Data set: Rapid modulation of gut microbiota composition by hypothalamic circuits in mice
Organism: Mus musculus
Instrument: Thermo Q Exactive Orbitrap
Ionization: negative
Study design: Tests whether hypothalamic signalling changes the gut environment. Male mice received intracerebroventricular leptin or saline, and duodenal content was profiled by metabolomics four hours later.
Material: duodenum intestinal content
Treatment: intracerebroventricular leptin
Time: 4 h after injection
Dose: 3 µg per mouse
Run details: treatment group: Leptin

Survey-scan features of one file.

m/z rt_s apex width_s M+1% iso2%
480.223 576 1.4e5 16 - -
170.872 576 1.3e5 13 - -
235.954 576 1.3e5 16 - -
227.104 576 1.3e5 13 - -
560.294 576 1.1e5 10 - -
116.008 576 1.1e5 32 - -
72.993 576 1.1e5 48 - -
177.035 576 1.1e5 16 - -
529.298 576 8.8e4 39 - -
534.257 576 7.9e4 26 - -
481.207 576 7.6e4 26 - -
183.000 576 7.1e4 26 - -
467.301 576 6.9e4 86 - -
177.041 576 6.5e4 73 - -
122.977 576 6.3e4 67 - -
250.105 576 6.2e4 19 - -
137.026 576 5.9e4 26 - -
403.220 580 6.0e5 10 - -
439.196 580 4.2e5 10 - -
290.118 580 4.0e5 19 - -
559.310 580 3.4e5 13 - -
642.347 580 2.4e5 13 - -
122.087 580 9.8e4 13 - -
518.228 580 9.8e4 16 - -
133.056 580 9.0e4 80 - -
112.989 580 8.8e4 42 - -
516.267 580 8.7e4 32 - -
245.947 580 8.1e4 32 - -
102.958 580 7.4e4 67 - -
325.041 580 6.1e4 29 - -
185.057 580 4.3e4 29 - -
134.051 580 3.9e4 42 - -
194.083 580 3.8e4 35 - -
305.018 583 7.0e5 13 - -
150.024 583 4.9e5 13 - -
334.144 583 4.8e5 19 - -
406.195 583 3.6e5 16 17 -
357.215 583 3.0e5 16 - -
294.123 583 2.5e5 19 - -
370.121 583 1.9e5 19 - -
321.142 583 1.1e5 26 - -
296.120 583 8.7e4 26 - -
118.905 583 6.7e4 67 - -
121.006 583 4.3e4 26 - -
255.822 586 8.2e5 16 - -
219.081 586 7.7e5 19 - -
257.819 586 7.0e5 13 - -
253.096 586 6.4e5 19 - -
287.080 586 3.1e5 19 - -
280.115 586 3.1e5 19 - -
368.160 586 2.9e5 16 - -
255.093 586 2.4e5 16 - -
277.119 586 2.3e5 10 - -
470.262 586 2.2e5 19 - -
66.010 586 1.6e5 102 - -
543.278 586 1.6e5 10 - -
314.099 586 1.6e5 10 - -
270.146 586 1.4e5 22 - -
364.152 586 1.4e5 13 - -
146.940 586 1.0e5 39 - -
133.025 586 8.4e4 80 - -
485.273 586 7.8e4 16 - -
571.310 586 5.7e4 35 - -
183.005 586 5.1e4 92 - -
278.115 589 8.5e5 10 - -
292.130 589 2.9e5 13 - -
341.183 589 2.4e5 16 - -
474.257 589 2.0e5 16 - -
304.130 589 1.6e5 13 - -
460.223 589 1.2e5 13 - -
456.247 589 1.1e5 26 - -
313.053 589 1.0e5 16 - -
132.956 589 5.5e4 41 - -
324.133 592 6.3e5 16 9 30
71.014 592 5.4e5 22 - -
161.047 592 3.7e5 13 - -
405.181 592 3.7e5 10 - -
143.036 592 2.6e5 13 - -
113.026 592 2.4e5 13 - -
445.231 592 2.4e5 35 - -
441.158 592 1.4e5 13 - -
130.931 592 1.2e5 92 - -
80.966 592 1.2e5 13 - -
111.010 592 8.1e4 99 - -
462.203 592 6.9e4 38 - -
342.168 592 6.8e4 32 - -
85.030 592 6.5e4 73 - -
613.322 592 6.4e4 19 - -
490.232 592 5.6e4 32 - -
329.183 596 8.7e5 16 - -
302.172 596 6.9e5 22 - -
322.141 596 6.9e5 16 - -
316.152 596 6.7e5 13 - -
332.183 596 5.4e5 19 17 -
401.204 596 5.0e5 13 - -
365.160 596 3.6e5 16 - -
391.166 596 3.5e5 13 - -
359.194 596 3.1e5 45 21 -
351.153 596 2.6e5 16 - -
412.220 596 2.4e5 16 - -
